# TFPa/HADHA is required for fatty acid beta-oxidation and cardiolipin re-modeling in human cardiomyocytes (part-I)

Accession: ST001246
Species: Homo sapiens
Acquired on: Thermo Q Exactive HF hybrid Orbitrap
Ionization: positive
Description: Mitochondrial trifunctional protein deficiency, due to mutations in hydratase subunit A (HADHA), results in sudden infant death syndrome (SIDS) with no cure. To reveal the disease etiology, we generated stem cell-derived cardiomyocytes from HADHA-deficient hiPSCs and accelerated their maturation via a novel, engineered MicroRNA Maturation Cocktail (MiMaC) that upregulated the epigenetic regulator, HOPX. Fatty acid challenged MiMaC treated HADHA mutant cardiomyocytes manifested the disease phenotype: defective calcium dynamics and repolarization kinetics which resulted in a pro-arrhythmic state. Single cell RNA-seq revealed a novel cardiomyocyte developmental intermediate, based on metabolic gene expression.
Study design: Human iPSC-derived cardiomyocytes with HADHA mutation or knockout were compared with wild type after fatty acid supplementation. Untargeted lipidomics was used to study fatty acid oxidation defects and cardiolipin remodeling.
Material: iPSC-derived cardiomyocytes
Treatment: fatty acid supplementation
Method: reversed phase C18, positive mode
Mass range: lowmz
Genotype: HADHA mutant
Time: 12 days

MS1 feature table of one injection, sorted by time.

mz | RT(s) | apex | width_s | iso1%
1067.976 | 676 | 3.5e5 | 3 | -
894.839 | 676 | 3.0e5 | 7 | -
239.462 | 676 | 2.9e5 | 6 | -
1019.777 | 676 | 2.7e5 | 4 | 64
239.219 | 676 | 2.3e5 | 5 | -
215.702 | 676 | 2.3e5 | 4 | -
945.866 | 676 | 2.2e5 | 5 | -
214.085 | 677 | 1.8e6 | 3 | -
866.816 | 677 | 6.4e5 | 10 | 59
919.850 | 677 | 4.9e5 | 6 | -
213.191 | 677 | 3.1e5 | 12 | -
913.841 | 678 | 1.9e6 | 7 | -
892.831 | 678 | 1.3e6 | 9 | 66
279.152 | 678 | 9.9e5 | 5 | -
493.408 | 678 | 5.3e5 | 20 | -
214.074 | 678 | 4.8e5 | 21 | -
279.145 | 678 | 4.1e5 | 22 | -
944.864 | 678 | 3.1e5 | 6 | -
350.254 | 678 | 2.6e5 | 6 | -
158.154 | 678 | 2.3e5 | 3 | -
233.112 | 678 | 3.8e5 | 23 | -
304.208 | 678 | 3.0e5 | 4 | -
1011.906 | 679 | 4.7e5 | 6 | -
130.165 | 679 | 2.7e5 | 3 | -
774.712 | 679 | 2.6e5 | 3 | 54
989.841 | 679 | 4.8e5 | 10 | -
130.165 | 679 | 3.8e5 | 17 | -
1078.974 | 679 | 3.2e5 | 3 | 62
591.567 | 679 | 2.7e5 | 9 | 29
142.004 | 680 | 2.7e5 | 18 | -
1034.911 | 681 | 1.9e6 | 7 | -
917.793 | 681 | 9.6e5 | 7 | 70
939.857 | 681 | 8.9e5 | 9 | -
1036.917 | 681 | 5.6e5 | 8 | -
1039.866 | 681 | 4.5e5 | 7 | -
943.809 | 681 | 4.5e5 | 5 | 89
279.177 | 682 | 3.6e5 | 18 | -
130.164 | 682 | 3.3e5 | 21 | -
214.101 | 682 | 1.1e6 | 10 | -
323.197 | 682 | 5.2e5 | 10 | -
353.252 | 683 | 2.2e5 | 12 | -
130.152 | 683 | 2.1e5 | 4 | -
413.266 | 683 | 1.9e6 | 8 | -
1035.914 | 683 | 1.3e6 | 7 | -
324.217 | 683 | 9.4e5 | 14 | -
1013.851 | 683 | 8.1e5 | 11 | 81
226.951 | 683 | 4.4e5 | 10 | -
464.373 | 683 | 3.6e5 | 23 | -
1040.870 | 683 | 3.4e5 | 6 | -
435.322 | 683 | 2.5e5 | 9 | -
958.919 | 683 | 2.5e5 | 2 | -
149.016 | 683 | 2.4e5 | 3 | -
380.279 | 684 | 3.1e6 | 26 | -
919.808 | 684 | 1.8e6 | 5 | 58
893.793 | 684 | 1.1e6 | 5 | 66
144.175 | 684 | 8.6e5 | 49 | -
225.209 | 684 | 7.1e5 | 20 | -
317.115 | 684 | 4.3e5 | 6 | -
216.923 | 684 | 4.1e5 | 9 | -
984.937 | 684 | 3.8e5 | 3 | 79
436.342 | 684 | 2.6e5 | 4 | -
998.947 | 684 | 2.6e5 | 4 | 63
151.027 | 684 | 2.5e5 | 12 | -
239.225 | 684 | 2.2e5 | 14 | -
414.270 | 684 | 5.4e5 | 8 | -
135.084 | 685 | 5.7e5 | 13 | 11
352.248 | 685 | 1.1e6 | 27 | -
916.860 | 685 | 1.0e6 | 8 | 20
381.283 | 685 | 8.3e5 | 26 | -
338.233 | 685 | 5.9e5 | 23 | -
279.141 | 685 | 4.1e5 | 25 | -
214.105 | 686 | 3.9e5 | 15 | -
325.220 | 686 | 2.3e5 | 5 | -
945.823 | 687 | 5.0e5 | 9 | 81
1060.926 | 687 | 4.6e5 | 7 | 81
940.869 | 687 | 2.8e6 | 5 | 73
1017.962 | 687 | 7.8e5 | 7 | 44
939.822 | 687 | 7.3e5 | 7 | -
283.274 | 687 | 4.3e5 | 19 | 22
953.791 | 687 | 3.8e5 | 4 | -
944.865 | 687 | 2.9e5 | 4 | -
1014.942 | 687 | 2.2e5 | 2 | -
214.080 | 688 | 1.0e6 | 10 | -
1016.958 | 688 | 1.1e6 | 6 | -
948.893 | 688 | 3.9e5 | 4 | 72
230.140 | 688 | 3.3e5 | 14 | -
927.777 | 688 | 3.2e5 | 6 | -
214.070 | 688 | 2.9e5 | 8 | -
368.270 | 688 | 2.5e5 | 15 | -
885.788 | 689 | 2.9e6 | 6 | 63
938.820 | 689 | 2.3e6 | 7 | -
1002.942 | 689 | 2.2e6 | 5 | 70
950.911 | 689 | 2.2e6 | 5 | 70
990.941 | 689 | 1.8e6 | 5 | 79
963.835 | 689 | 1.7e6 | 10 | -
964.924 | 689 | 9.1e5 | 5 | 66
1028.958 | 689 | 8.5e5 | 8 | 76
226.708 | 689 | 7.6e5 | 5 | -
129.102 | 689 | 6.5e5 | 33 | -
962.907 | 689 | 5.3e5 | 6 | 85
988.925 | 689 | 4.9e5 | 4 | 63
1042.973 | 689 | 4.6e5 | 8 | -
579.535 | 689 | 4.5e5 | 7 | 46
965.839 | 689 | 4.3e5 | 7 | -
226.959 | 689 | 4.3e5 | 5 | -
226.715 | 689 | 4.1e5 | 5 | -
233.212 | 689 | 4.0e5 | 5 | -
220.204 | 689 | 3.2e5 | 4 | -
974.908 | 689 | 3.2e5 | 3 | -
233.462 | 689 | 2.9e5 | 4 | -
971.762 | 689 | 2.8e5 | 3 | -
226.966 | 689 | 2.7e5 | 5 | -
607.566 | 689 | 2.6e5 | 3 | -
233.219 | 689 | 2.6e5 | 5 | -
606.554 | 689 | 2.3e5 | 6 | -
1086.942 | 689 | 2.2e5 | 3 | 98
954.797 | 689 | 2.2e5 | 4 | -
995.778 | 689 | 2.2e5 | 4 | -
220.455 | 689 | 2.1e5 | 3 | -
969.763 | 689 | 2.3e5 | 4 | -
214.955 | 690 | 2.6e5 | 3 | -
213.231 | 690 | 2.4e5 | 4 | -
135.084 | 690 | 5.2e5 | 3 | -
605.550 | 690 | 4.6e5 | 7 | -
1043.976 | 690 | 2.9e5 | 8 | -
301.194 | 690 | 2.7e5 | 6 | -
928.780 | 690 | 2.3e5 | 5 | -
964.835 | 690 | 1.0e6 | 9 | -
901.763 | 690 | 2.2e5 | 5 | -
131.162 | 691 | 3.3e6 | 9 | -
214.101 | 691 | 1.0e6 | 6 | -
195.123 | 691 | 2.5e5 | 20 | -
893.792 | 691 | 5.7e5 | 4 | 59
967.887 | 691 | 4.7e5 | 6 | -
317.115 | 692 | 3.1e5 | 3 | -
413.266 | 692 | 1.5e6 | 3 | 28
989.851 | 692 | 1.3e6 | 5 | 68
867.777 | 692 | 7.3e5 | 4 | 65
135.084 | 692 | 5.5e5 | 3 | -
216.923 | 692 | 4.3e5 | 4 | -
841.762 | 692 | 3.3e5 | 3 | 60
149.030 | 692 | 2.6e5 | 18 | -
577.519 | 692 | 2.4e5 | 4 | -
862.822 | 693 | 2.6e6 | 5 | 56
888.838 | 693 | 1.9e6 | 6 | 65
836.807 | 693 | 1.2e6 | 4 | 59
1015.866 | 693 | 5.1e5 | 5 | 80
966.885 | 693 | 4.7e5 | 7 | -
1068.988 | 693 | 2.6e5 | 4 | -
210.084 | 693 | 2.6e5 | 2 | -
227.206 | 693 | 2.1e5 | 4 | -
226.951 | 693 | 3.7e5 | 5 | -
480.396 | 693 | 2.8e5 | 4 | -
1080.988 | 694 | 2.3e5 | 3 | 98
663.454 | 694 | 3.0e5 | 4 | -
192.074 | 694 | 2.4e5 | 3 | -
378.182 | 695 | 6.3e5 | 6 | -
241.195 | 695 | 5.3e5 | 3 | -
1054.973 | 695 | 5.2e5 | 7 | 91
367.337 | 695 | 4.8e5 | 3 | -
780.758 | 695 | 4.3e5 | 6 | -
181.171 | 696 | 3.3e6 | 5 | 12
257.226 | 696 | 3.1e6 | 4 | 21
386.378 | 696 | 3.1e6 | 6 | 37
203.179 | 696 | 2.8e6 | 4 | 14
986.901 | 696 | 2.5e6 | 9 | 30
707.671 | 696 | 2.4e6 | 5 | 67
287.273 | 696 | 2.3e6 | 4 | 11
259.242 | 696 | 2.2e6 | 4 | -
233.226 | 696 | 2.1e6 | 4 | 18
229.195 | 696 | 2.1e6 | 4 | -
189.164 | 696 | 2.1e6 | 4 | -
219.211 | 696 | 2.0e6 | 5 | -
181.176 | 696 | 2.0e6 | 5 | 12
181.421 | 696 | 1.7e6 | 5 | -
205.195 | 696 | 1.7e6 | 4 | -
285.257 | 696 | 1.7e6 | 3 | -
217.195 | 696 | 1.5e6 | 4 | -
133.101 | 696 | 1.4e6 | 4 | -
215.179 | 696 | 1.4e6 | 4 | -
371.308 | 696 | 1.4e6 | 2 | -
367.410 | 696 | 1.3e6 | 2 | -
273.258 | 696 | 1.3e6 | 4 | -
360.831 | 696 | 1.2e6 | 5 | -
247.242 | 696 | 1.2e6 | 5 | -
181.427 | 696 | 1.1e6 | 5 | -
378.177 | 696 | 1.1e6 | 5 | -
725.624 | 696 | 1.1e6 | 5 | -
301.289 | 696 | 1.0e6 | 3 | -
201.164 | 696 | 1.0e6 | 4 | -
794.774 | 696 | 1.0e6 | 4 | 67
163.148 | 696 | 1.0e6 | 3 | -
299.273 | 696 | 9.7e5 | 4 | -
245.226 | 696 | 9.4e5 | 5 | -
737.694 | 696 | 8.8e5 | 3 | 67
271.242 | 696 | 8.0e5 | 3 | -
808.788 | 696 | 7.9e5 | 3 | -
752.721 | 696 | 7.7e5 | 3 | -
725.761 | 696 | 7.7e5 | 4 | -
131.085 | 696 | 7.4e5 | 3 | -
750.711 | 696 | 6.7e5 | 5 | -
745.626 | 696 | 6.7e5 | 7 | 37
447.347 | 696 | 6.5e5 | 5 | -
145.101 | 696 | 6.5e5 | 3 | -
193.195 | 696 | 5.9e5 | 4 | -
304.210 | 696 | 5.8e5 | 3 | -
261.258 | 696 | 5.5e5 | 2 | -
159.117 | 696 | 5.3e5 | 2 | -
121.101 | 696 | 5.1e5 | 3 | -
187.148 | 696 | 3.9e5 | 4 | -
231.210 | 696 | 2.6e5 | 5 | -
1036.926 | 696 | 2.0e6 | 7 | -
214.102 | 696 | 1.7e6 | 9 | -
313.289 | 696 | 1.2e6 | 4 | 18
751.710 | 696 | 8.4e5 | 4 | -
593.578 | 696 | 2.7e5 | 4 | -
1038.932 | 697 | 5.6e5 | 8 | -
165.164 | 697 | 2.5e5 | 5 | -
148.120 | 697 | 5.5e5 | 5 | -
895.808 | 698 | 7.1e5 | 7 | -
563.539 | 698 | 7.6e5 | 5 | 42
960.933 | 698 | 4.4e5 | 2 | 91
934.916 | 699 | 1.9e6 | 3 | 87
1037.929 | 699 | 1.7e6 | 6 | -
847.810 | 699 | 1.0e6 | 4 | 68
940.869 | 699 | 9.3e5 | 4 | -
843.777 | 699 | 8.6e5 | 3 | 57
821.796 | 699 | 7.6e5 | 4 | 55
577.519 | 699 | 5.6e5 | 2 | 29
920.862 | 699 | 3.1e5 | 5 | -
990.854 | 699 | 2.9e5 | 2 | -
194.117 | 699 | 2.4e5 | 3 | -
869.793 | 699 | 2.6e6 | 5 | 62
908.900 | 699 | 9.2e5 | 2 | 72
948.931 | 699 | 6.5e5 | 3 | 41
896.811 | 699 | 5.3e5 | 6 | -
919.808 | 699 | 3.4e5 | 3 | 68
776.728 | 700 | 8.3e5 | 4 | 57
1062.941 | 700 | 5.7e5 | 4 | 92
131.162 | 700 | 3.3e6 | 3 | -
163.133 | 701 | 3.3e6 | 21 | -
214.954 | 701 | 2.4e5 | 4 | -
135.084 | 702 | 5.7e5 | 7 | -
214.071 | 702 | 2.4e5 | 6 | -
130.153 | 702 | 2.4e5 | 2 | -
226.951 | 702 | 4.5e5 | 7 | -
1041.881 | 702 | 2.2e5 | 6 | -
279.174 | 703 | 3.4e5 | 7 | -
214.109 | 703 | 2.6e5 | 19 | -
142.004 | 703 | 2.5e5 | 7 | -
216.923 | 703 | 5.6e5 | 8 | -
256.821 | 703 | 2.4e5 | 5 | -
923.830 | 703 | 2.4e5 | 4 | -
214.102 | 704 | 1.0e6 | 5 | -
214.116 | 704 | 2.7e5 | 4 | -
214.146 | 704 | 2.4e5 | 6 | -
130.153 | 704 | 2.4e5 | 6 | -
916.869 | 705 | 2.1e6 | 4 | 65
942.885 | 705 | 1.9e6 | 6 | 73
921.825 | 705 | 9.4e5 | 4 | 56
947.840 | 705 | 7.4e5 | 5 | 69
383.367 | 705 | 4.2e5 | 4 | -
124.087 | 705 | 3.1e5 | 26 | -
324.217 | 706 | 9.3e5 | 28 | 24
214.100 | 707 | 8.9e5 | 11 | -
166.098 | 707 | 2.1e5 | 4 | -
965.851 | 707 | 2.2e6 | 5 | 71
939.835 | 707 | 1.7e6 | 4 | 69
991.866 | 707 | 1.6e6 | 5 | 58
1030.974 | 707 | 9.9e5 | 4 | 73
1056.989 | 707 | 5.4e5 | 4 | 74
1044.989 | 707 | 5.3e5 | 5 | 85
1018.974 | 707 | 4.7e5 | 4 | 74
979.947 | 707 | 4.6e5 | 4 | -
968.902 | 707 | 3.8e5 | 5 | 89
1071.005 | 707 | 3.2e5 | 4 | 82
992.957 | 707 | 3.7e5 | 4 | -
213.230 | 707 | 2.2e5 | 2 | -
138.091 | 708 | 2.3e5 | 15 | -
913.820 | 708 | 1.5e6 | 4 | 64
1004.958 | 708 | 8.7e5 | 5 | 73
978.943 | 708 | 7.7e5 | 4 | -
937.890 | 708 | 5.2e5 | 3 | 17
130.161 | 709 | 6.3e5 | 16 | -
993.961 | 709 | 3.6e5 | 4 | -
890.854 | 710 | 6.0e5 | 3 | 73
864.838 | 710 | 4.8e5 | 3 | 63
317.115 | 710 | 4.1e5 | 20 | -
413.266 | 711 | 2.7e6 | 28 | 27
1012.926 | 711 | 2.1e6 | 9 | 73
1017.882 | 711 | 5.7e5 | 8 | -
1044.900 | 711 | 3.0e5 | 5 | 42
247.167 | 711 | 2.6e5 | 19 | -
1083.003 | 711 | 2.6e5 | 7 | 60
303.147 | 711 | 2.3e5 | 10 | -
135.084 | 711 | 7.0e5 | 7 | -
187.057 | 712 | 4.8e5 | 31 | -
214.105 | 712 | 4.3e5 | 19 | -
579.293 | 712 | 2.6e5 | 10 | -
214.102 | 712 | 1.1e6 | 12 | -
1038.942 | 713 | 1.5e6 | 6 | 81
1018.885 | 713 | 4.0e5 | 8 | -
1064.957 | 713 | 6.7e5 | 4 | 90
923.839 | 713 | 5.4e5 | 3 | 66
1043.898 | 713 | 4.2e5 | 5 | -
750.558 | 713 | 3.9e5 | 3 | -
663.454 | 713 | 3.6e5 | 6 | -
619.602 | 713 | 3.0e5 | 3 | 54
436.342 | 713 | 2.7e5 | 15 | -
974.908 | 713 | 2.2e5 | 4 | -
892.869 | 714 | 2.9e6 | 3 | 66
918.885 | 714 | 1.4e6 | 3 | 75
871.809 | 714 | 1.3e6 | 3 | 61
897.825 | 714 | 1.0e6 | 3 | 77
950.946 | 714 | 3.6e5 | 3 | 68
1090.967 | 714 | 2.5e5 | 3 | 90
976.963 | 714 | 2.5e5 | 3 | 64
593.587 | 714 | 1.2e6 | 3 | 50
936.932 | 714 | 7.2e5 | 3 | 65
565.556 | 714 | 6.9e5 | 3 | 39
962.948 | 714 | 4.6e5 | 3 | 74
849.826 | 714 | 2.6e5 | 3 | 65
988.963 | 714 | 2.5e5 | 3 | 75
277.910 | 715 | 2.2e5 | 9 | -
233.112 | 715 | 4.8e5 | 67 | -
149.016 | 715 | 3.3e5 | 3 | -
214.070 | 715 | 2.7e5 | 4 | -
757.683 | 715 | 2.6e5 | 4 | 65
752.728 | 716 | 1.2e6 | 3 | 47
149.016 | 716 | 3.6e5 | 11 | -
214.070 | 717 | 2.6e5 | 3 | -
944.901 | 717 | 8.4e5 | 3 | 75
970.916 | 717 | 5.2e5 | 4 | 78
993.882 | 718 | 1.4e6 | 3 | 59
1059.004 | 718 | 6.4e5 | 4 | 93
1019.898 | 718 | 6.2e5 | 3 | 76
996.931 | 718 | 4.2e5 | 2 | 75
1073.020 | 718 | 4.0e5 | 4 | 73
1085.021 | 718 | 3.7e5 | 2 | 70
750.558 | 718 | 3.3e5 | 4 | -
949.854 | 718 | 2.8e5 | 6 | -
856.791 | 718 | 2.5e5 | 2 | 56
1099.035 | 718 | 2.3e5 | 2 | 39
967.867 | 718 | 7.2e5 | 4 | 69
1032.990 | 718 | 5.5e5 | 4 | 66
965.921 | 718 | 3.3e5 | 3 | -
1047.003 | 718 | 2.4e5 | 3 | -
963.914 | 719 | 3.1e6 | 4 | 43
936.895 | 719 | 1.7e6 | 3 | 68
941.851 | 719 | 2.9e5 | 2 | -
163.133 | 721 | 3.2e6 | 4 | -
1040.957 | 721 | 8.7e5 | 6 | 90
918.883 | 721 | 3.2e5 | 3 | -
951.871 | 722 | 4.2e5 | 2 | 47
1071.909 | 722 | 2.4e5 | 3 | -
946.916 | 723 | 1.5e6 | 3 | 75
920.901 | 723 | 1.3e6 | 3 | 62
972.931 | 723 | 5.2e5 | 3 | 97
925.855 | 723 | 3.7e5 | 3 | 66
279.136 | 723 | 2.4e5 | 18 | -
647.633 | 723 | 2.4e5 | 3 | -
990.978 | 723 | 2.3e5 | 2 | -
214.101 | 723 | 1.0e6 | 9 | -
130.162 | 723 | 6.3e5 | 2 | -
894.884 | 723 | 6.3e5 | 2 | 69
149.030 | 723 | 3.6e5 | 17 | -
214.109 | 723 | 3.1e5 | 3 | -
335.273 | 723 | 2.2e5 | 3 | -
1195.123 | 724 | 2.7e5 | 3 | 97
269.226 | 724 | 6.2e5 | 9 | -
1066.953 | 725 | 1.3e6 | 5 | 81
1042.973 | 725 | 7.9e5 | 2 | 82
1092.969 | 725 | 7.6e5 | 4 | 78
998.947 | 725 | 3.6e5 | 3 | 65
1118.984 | 725 | 3.3e5 | 5 | 77
1021.914 | 725 | 3.3e5 | 2 | 58
1137.030 | 725 | 2.6e5 | 4 | 82
1024.963 | 725 | 2.2e5 | 2 | -
990.942 | 725 | 2.2e6 | 3 | 87
1016.957 | 725 | 2.1e6 | 3 | 73
369.351 | 725 | 2.0e6 | 3 | 25
793.685 | 725 | 4.4e5 | 4 | 65
780.759 | 725 | 4.1e5 | 3 | 62
996.899 | 725 | 3.1e5 | 3 | -
890.890 | 725 | 3.0e5 | 2 | 55
1087.035 | 725 | 2.5e5 | 2 | -
1069.990 | 725 | 2.2e5 | 3 | -
1061.020 | 726 | 2.2e5 | 2 | -
964.926 | 726 | 9.9e5 | 3 | 65
149.017 | 726 | 4.6e5 | 11 | -
254.824 | 726 | 2.6e5 | 7 | -
256.821 | 726 | 2.5e5 | 9 | -
858.805 | 726 | 2.4e5 | 2 | 64
884.821 | 726 | 2.2e5 | 2 | 79
135.084 | 726 | 7.4e5 | 21 | -
1068.986 | 726 | 3.5e5 | 2 | -
419.315 | 727 | 3.6e5 | 51 | -
137.071 | 727 | 2.1e5 | 12 | -
948.931 | 728 | 6.2e5 | 3 | 84
160.023 | 728 | 5.4e5 | 50 | -
